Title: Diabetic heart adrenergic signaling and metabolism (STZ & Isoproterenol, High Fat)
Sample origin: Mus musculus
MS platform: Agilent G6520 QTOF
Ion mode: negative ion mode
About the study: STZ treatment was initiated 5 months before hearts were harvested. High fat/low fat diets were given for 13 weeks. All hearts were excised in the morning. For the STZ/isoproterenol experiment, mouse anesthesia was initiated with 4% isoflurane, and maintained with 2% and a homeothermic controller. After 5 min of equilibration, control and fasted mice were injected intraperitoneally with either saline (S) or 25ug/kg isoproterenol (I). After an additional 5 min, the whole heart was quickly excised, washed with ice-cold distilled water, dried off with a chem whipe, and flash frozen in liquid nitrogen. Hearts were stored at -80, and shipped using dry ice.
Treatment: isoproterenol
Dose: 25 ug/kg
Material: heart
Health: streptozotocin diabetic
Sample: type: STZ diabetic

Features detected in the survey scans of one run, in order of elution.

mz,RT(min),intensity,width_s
143.044,10.65,1.7e3,15
144.960,10.65,1.5e3,12
236.015,10.65,1.2e3,17
306.989,10.65,1.0e3,9
72.988,10.65,9.9e2,13
293.021,10.67,4.4e3,8
150.990,10.67,2.9e3,16
172.012,10.67,1.2e3,17
997.528,10.67,1.1e3,16
271.992,10.67,1.0e3,15
819.551,10.67,8.0e2,16
214.038,10.69,4.5e3,24
362.803,10.69,1.4e3,14
130.044,10.69,1.2e3,9
364.797,10.69,1.1e3,26
910.523,10.70,1.0e3,40
167.008,10.74,2.6e3,7
270.962,10.74,1.7e3,14
127.043,10.74,7.9e2,18
1024.011,10.75,1.4e3,9
135.036,10.75,1.1e3,11
185.033,10.75,1.1e3,12
248.958,10.75,9.0e2,23
279.055,10.77,4.2e3,7
278.060,10.77,1.1e3,7
125.012,10.77,1.1e3,10
216.048,10.77,9.3e2,7
820.461,10.77,8.8e2,8
392.843,10.77,8.5e2,15
163.031,10.77,8.3e2,9
137.027,10.79,3.5e3,10
217.042,10.79,2.0e3,5
286.049,10.79,1.8e3,4
983.536,10.79,1.1e3,6
154.940,10.79,1.1e3,12
383.099,10.80,2.7e3,20
174.008,10.82,3.7e3,9
204.958,10.82,1.1e3,13
176.974,10.84,1.8e3,50
302.122,10.84,1.7e3,10
302.043,10.84,1.6e3,11
99.002,10.84,1.4e3,7
134.039,10.84,1.3e3,18
172.089,10.84,1.1e3,4
362.801,10.84,9.3e2,19
832.545,10.84,8.8e2,26
222.923,10.84,8.7e2,38
268.072,10.85,1.2e3,26
130.078,10.85,9.3e2,94
126.010,10.87,1.9e3,10
405.134,10.87,1.2e3,23
165.046,10.87,9.2e2,11
878.560,10.89,1.4e3,12
74.020,10.89,9.6e2,10
160.052,10.90,2.6e3,10
790.509,10.90,1.0e3,20
769.453,10.90,1.0e3,60
832.554,10.90,9.2e2,10
215.090,10.92,1.3e3,11
216.078,10.94,2.5e3,13
144.022,10.94,1.9e3,12
908.507,10.94,9.6e2,89
304.053,10.95,2.8e3,11
320.012,10.95,1.8e3,10
373.110,10.95,1.4e3,12
330.114,10.95,8.8e2,9
225.082,10.97,3.4e3,9
262.055,10.97,2.7e3,11
334.007,10.97,2.3e3,10
315.110,10.97,2.2e3,12
459.179,10.97,2.1e3,8
679.250,10.97,1.9e3,9
400.038,10.97,1.8e3,13
300.026,10.97,1.7e3,13
355.985,10.97,1.6e3,11
116.028,10.97,1.2e3,18
198.951,10.97,1.1e3,21
357.983,10.97,1.0e3,7
221.097,10.97,8.5e2,10
517.139,10.97,8.3e2,11
256.064,10.99,3.9e3,11
967.516,10.99,2.2e3,93
451.163,10.99,2.0e3,9
336.001,10.99,1.8e3,12
609.119,10.99,1.4e3,9
832.544,10.99,1.0e3,12
1051.660,10.99,9.5e2,10
547.161,10.99,9.1e2,10
678.251,10.99,8.9e2,6
120.031,10.99,8.5e2,51
890.529,10.99,8.2e2,20
558.343,11.00,1.8e3,14
300.023,11.00,1.5e3,12
632.231,11.00,1.3e3,13
138.009,11.00,1.3e3,9
172.071,11.00,1.2e3,11
355.990,11.00,1.2e3,13
303.060,11.00,9.0e2,6
73.025,11.00,8.7e2,12
1112.612,11.00,8.5e2,17
297.058,11.00,8.4e2,24
470.143,11.02,2.1e3,6
255.071,11.02,1.3e3,13
536.186,11.02,1.2e3,9
367.054,11.04,1.0e3,11
239.103,11.05,3.5e3,18
331.080,11.05,1.3e3,7
265.029,11.05,8.4e2,13
164.969,11.07,1.5e3,48
204.959,11.07,1.1e3,20
217.107,11.09,3.1e3,9
413.070,11.09,1.1e3,10
701.171,11.12,1.3e3,26
621.283,11.12,8.6e2,54
185.984,11.14,2.7e3,10
774.497,11.14,8.1e2,53
207.966,11.15,1.6e3,7
190.001,11.15,9.4e2,7
907.500,11.17,1.4e3,94
111.013,11.17,1.3e3,6
187.983,11.17,1.2e3,7
247.033,11.19,8.2e2,15
968.517,11.20,1.3e3,79
136.884,11.20,9.2e2,93
829.475,11.20,9.1e2,49
176.036,11.22,1.1e3,41
865.549,11.22,8.5e2,38
451.073,11.25,3.7e3,39
807.963,11.25,1.4e3,178
248.960,11.27,9.5e2,7
443.113,11.28,9.8e2,30
832.547,11.28,9.7e2,80
699.450,11.30,1.2e3,43
820.453,11.30,1.1e3,47
248.962,11.30,8.8e2,40
468.087,11.32,1.5e3,37
197.797,11.32,1.4e3,59
238.877,11.32,1.1e3,11
790.512,11.32,8.5e2,9
173.016,11.33,1.2e3,7
450.077,11.35,1.2e3,24
307.090,11.37,2.3e3,11
149.037,11.37,1.1e3,11
174.095,11.40,1.7e3,24
180.918,11.43,1.4e3,10
895.563,11.45,3.1e3,164
231.053,11.45,2.4e3,24
233.043,11.45,1.1e3,26
146.038,11.47,2.4e3,13
103.033,11.47,2.1e3,12
195.076,11.47,2.1e3,17
178.050,11.47,1.2e3,22
819.543,11.47,1.0e3,97
443.119,11.48,9.6e2,5
656.550,11.48,9.6e2,21
238.873,11.48,9.4e2,7
790.513,11.52,8.8e2,10
229.998,11.55,8.6e2,8
204.077,11.57,3.1e3,22
147.057,11.57,1.4e3,12
519.091,11.57,1.2e3,36
773.488,11.57,8.3e2,72
421.210,11.58,1.2e3,64
203.056,11.58,1.1e3,10
820.439,11.58,8.9e2,21
280.223,11.60,1.5e3,95
888.527,11.62,2.2e3,78
896.564,11.62,1.2e3,105
230.138,11.63,1.1e3,27
391.052,11.63,9.0e2,36
789.504,11.65,2.4e3,220
635.186,11.65,1.1e3,67
325.021,11.65,8.1e2,8
200.880,11.68,8.3e2,11
864.545,11.70,1.5e3,113
764.487,11.72,1.7e3,162
189.077,11.72,1.7e3,26
327.217,11.72,8.8e2,90
265.080,11.73,3.0e3,15
208.974,11.80,1.1e3,14
788.495,11.83,4.4e3,255
172.997,11.83,3.4e3,12
283.044,11.83,1.6e3,14
790.503,11.83,1.0e3,24
325.019,11.83,9.1e2,23
248.958,11.85,9.2e2,13
110.065,11.87,1.1e3,14
196.893,11.87,8.5e2,26
195.800,11.90,1.0e3,66
328.030,11.90,8.3e2,9
336.798,11.96,8.2e2,11
262.861,11.98,1.2e3,40
750.514,12.00,9.3e2,33
216.089,12.01,1.3e3,15
280.828,12.03,1.2e3,5
156.982,12.05,1.7e3,12
179.046,12.05,1.5e3,14
278.111,12.08,9.0e2,4
230.831,12.08,8.8e2,9
274.042,12.08,8.2e2,7
